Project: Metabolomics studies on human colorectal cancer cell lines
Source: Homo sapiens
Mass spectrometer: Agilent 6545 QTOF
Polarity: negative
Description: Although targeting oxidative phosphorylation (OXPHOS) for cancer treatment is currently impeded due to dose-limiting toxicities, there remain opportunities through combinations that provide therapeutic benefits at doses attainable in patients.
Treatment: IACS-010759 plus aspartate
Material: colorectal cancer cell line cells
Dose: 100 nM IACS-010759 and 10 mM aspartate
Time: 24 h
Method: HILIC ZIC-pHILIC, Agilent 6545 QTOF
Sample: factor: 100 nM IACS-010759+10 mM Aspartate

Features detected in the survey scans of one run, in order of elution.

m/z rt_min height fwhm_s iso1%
276.853 20.55 5.6e3 101 -
414.765 20.55 3.3e3 81 -
292.846 20.57 2.4e3 70 -
116.959 20.58 1.0e4 85 -
257.924 20.59 2.5e3 41 -
78.978 20.60 2.4e3 6 -
336.900 20.61 2.0e3 8 -
129.019 20.62 4.6e3 22 -
360.796 20.62 2.1e3 45 -
374.795 20.63 2.1e3 42 -
220.905 20.64 4.8e3 61 -
560.899 20.64 4.2e3 30 -
352.097 20.64 2.2e3 14 -
116.973 20.66 5.1e3 82 -
496.710 20.66 3.0e3 64 -
160.965 20.68 7.7e3 82 -
236.879 20.68 5.7e3 55 -
154.915 20.69 8.8e3 62 -
173.008 20.69 3.2e3 26 -
72.970 20.70 6.4e3 78 -
129.033 20.70 2.5e3 24 -
85.041 20.71 2.6e3 22 -
430.738 20.72 2.2e3 41 -
85.030 20.73 5.0e3 26 -
603.985 20.75 2.1e3 11 -
72.981 20.76 3.7e3 63 -
87.009 20.77 3.2e3 24 -
111.009 20.79 8.0e3 22 -
192.023 20.80 3.4e3 25 -
111.021 20.81 4.0e3 12 -
78.977 20.82 2.3e3 13 -
292.827 20.85 4.6e3 57 -
134.916 20.85 2.4e3 23 -
283.263 20.86 2.6e3 172 -
374.772 20.88 4.1e3 55 -
376.769 20.88 2.0e3 69 -
96.960 20.89 8.7e3 25 -
344.999 20.90 2.1e3 45 -
120.053 20.93 4.3e3 30 -
162.948 20.93 2.3e3 24 -
222.885 20.95 2.0e3 60 -
276.870 21.01 2.1e3 6 -
174.970 21.05 2.0e3 8 -
276.873 21.06 2.8e3 68 -
358.820 21.11 3.0e3 45 -
257.924 21.14 2.1e3 22 -
78.978 21.20 2.3e3 11 -
306.097 21.21 2.1e3 43 -
352.096 21.24 2.7e3 24 -
292.827 21.26 3.4e3 16 -
174.971 21.31 2.3e3 9 -
259.012 21.32 8.5e3 22 10
560.898 21.32 3.3e3 9 -
417.094 21.32 2.0e3 5 -
231.004 21.34 2.4e3 106 -
220.887 21.37 8.9e3 114 -
276.873 21.37 2.8e3 34 -
1047.902 21.38 2.5e3 208 -
120.053 21.39 4.6e3 19 -
281.002 21.40 2.3e3 14 -
259.031 21.42 4.5e3 26 -
342.824 21.42 4.0e3 55 -
236.879 21.43 3.7e3 18 -
144.975 21.44 2.8e3 33 -
331.001 21.44 2.2e3 28 -
358.820 21.44 2.0e3 9 -
560.898 21.46 3.2e3 12 -
144.991 21.46 2.4e3 101 -
464.761 21.46 2.4e3 32 -
352.097 21.49 2.8e3 8 -
260.879 21.50 3.5e3 49 -
155.066 21.50 2.0e3 14 -
337.925 21.51 2.7e3 45 -
100.986 21.52 2.6e3 37 -
138.956 21.56 3.4e3 32 -
292.892 21.56 2.3e3 9 -
435.082 21.60 2.5e3 45 -
220.905 21.64 3.3e3 8 -
394.998 21.66 2.2e3 40 -
444.996 21.67 2.1e3 27 -
352.097 21.68 3.3e3 9 -
233.942 21.68 2.2e3 14 -
306.096 21.68 2.0e3 65 -
96.990 21.69 3.5e3 18 -
257.924 21.69 2.4e3 16 -
247.450 21.69 2.1e3 14 -
562.900 21.70 2.0e3 6 -
326.850 21.72 2.5e3 64 -
337.925 21.73 2.6e3 17 -
382.816 21.73 2.3e3 43 -
155.065 21.77 2.0e3 17 -
416.085 21.79 2.0e3 4 -
220.904 21.81 2.2e3 23 -
579.025 21.83 5.3e3 21 23
120.053 21.86 4.6e3 41 -
417.094 21.86 4.0e3 7 -
174.972 21.87 4.2e3 12 -
281.003 21.87 2.5e3 18 -
156.960 21.88 3.5e3 9 -
257.926 21.90 2.1e3 5 -
